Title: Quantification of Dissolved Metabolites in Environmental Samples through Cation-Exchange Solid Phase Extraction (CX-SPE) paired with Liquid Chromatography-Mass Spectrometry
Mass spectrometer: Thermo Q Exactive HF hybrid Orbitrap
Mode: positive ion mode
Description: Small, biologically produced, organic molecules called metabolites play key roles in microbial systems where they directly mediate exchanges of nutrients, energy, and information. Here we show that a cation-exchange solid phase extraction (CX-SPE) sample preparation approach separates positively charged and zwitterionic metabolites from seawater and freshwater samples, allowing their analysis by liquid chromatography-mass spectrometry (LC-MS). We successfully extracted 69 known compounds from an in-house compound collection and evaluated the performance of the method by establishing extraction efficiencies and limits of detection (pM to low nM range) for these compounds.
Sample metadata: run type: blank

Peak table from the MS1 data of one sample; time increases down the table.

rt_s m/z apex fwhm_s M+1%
442 447.691 2.2e4 24 -
442 399.972 2.1e4 15 -
442 379.172 1.9e4 20 -
442 335.158 1.8e4 7 -
442 196.097 1.7e4 18 -
443 214.126 6.2e4 113 -
443 245.079 2.9e4 32 -
443 317.171 2.1e4 7 -
443 448.164 2.0e4 13 -
443 207.124 1.9e4 20 -
444 117.049 4.2e4 11 -
446 251.223 3.4e4 39 -
446 477.226 3.1e4 12 -
446 369.102 2.9e4 20 -
446 551.210 2.8e4 29 70
446 168.063 2.8e4 20 -
446 460.269 2.0e4 11 -
446 456.156 1.9e4 7 -
446 521.216 1.9e4 32 -
446 561.082 1.9e4 10 -
446 430.021 1.8e4 6 -
446 512.504 1.7e4 12 -
446 318.300 1.7e4 8 -
447 105.045 1.2e5 35 -
447 141.066 5.8e4 24 -
447 579.688 4.7e4 15 -
447 130.050 4.3e4 18 -
447 193.002 4.1e4 17 -
447 139.988 3.9e4 42 -
447 391.190 3.4e4 72 -
447 226.211 3.3e4 61 -
447 366.211 2.4e4 11 -
447 319.054 2.2e4 9 -
447 126.055 2.1e4 9 -
447 164.107 2.1e4 11 -
447 120.081 2.0e4 10 -
447 462.143 2.0e4 10 -
447 297.160 1.9e4 11 -
447 209.128 1.8e4 10 -
447 115.123 1.7e4 12 -
447 111.044 3.6e4 19 -
447 85.040 3.5e4 13 -
447 407.050 3.2e4 8 -
447 406.203 3.0e4 42 -
447 154.086 2.5e4 10 -
447 397.398 2.4e4 5 -
447 117.102 2.0e4 17 -
447 108.056 1.9e4 19 -
447 403.234 1.8e4 6 -
447 82.049 1.6e4 6 -
448 112.040 9.5e4 18 -
448 61.068 3.0e4 94 -
448 95.050 2.7e4 35 -
448 113.084 2.0e4 13 -
448 184.108 1.6e4 6 -
449 427.154 2.1e4 12 -
449 234.185 2.0e4 6 -
449 108.927 1.9e4 6 -
450 187.127 1.3e5 177 -
450 474.144 7.2e4 34 -
450 128.071 6.8e4 31 -
450 90.916 3.9e4 16 -
450 179.118 2.8e4 13 -
450 170.027 2.2e4 12 -
451 106.948 3.6e4 13 -
451 167.093 3.0e4 239 -
451 141.113 2.6e4 67 -
451 136.051 2.5e4 16 -
451 143.118 2.5e4 62 -
451 126.086 1.9e4 10 -
451 100.040 1.7e4 9 -
452 135.055 9.3e4 13 -
452 445.666 6.4e4 26 -
452 294.032 5.3e4 41 -
452 580.687 4.1e4 19 -
452 233.112 2.7e4 9 -
452 352.047 2.5e4 15 -
452 178.986 2.4e4 17 -
452 161.096 2.2e4 12 -
452 141.963 2.0e4 5 -
452 145.995 1.7e4 10 -
453 656.253 1.3e5 42 -
453 193.095 8.6e4 101 -
453 181.646 8.2e4 16 -
453 127.050 8.1e4 17 -
453 425.178 5.4e4 107 -
453 504.124 4.4e4 9 -
453 399.347 3.4e4 21 -
453 302.305 3.3e4 9 -
453 198.087 3.3e4 6 -
453 170.118 2.8e4 158 -
453 564.258 2.5e4 11 -
453 312.041 2.0e4 9 -
453 62.471 1.8e4 10 -
454 615.262 8.5e4 75 31
454 180.380 8.1e4 14 -
454 109.040 4.7e4 18 -
454 126.078 4.5e4 53 -
454 474.646 3.8e4 21 -
454 134.071 2.9e4 15 -
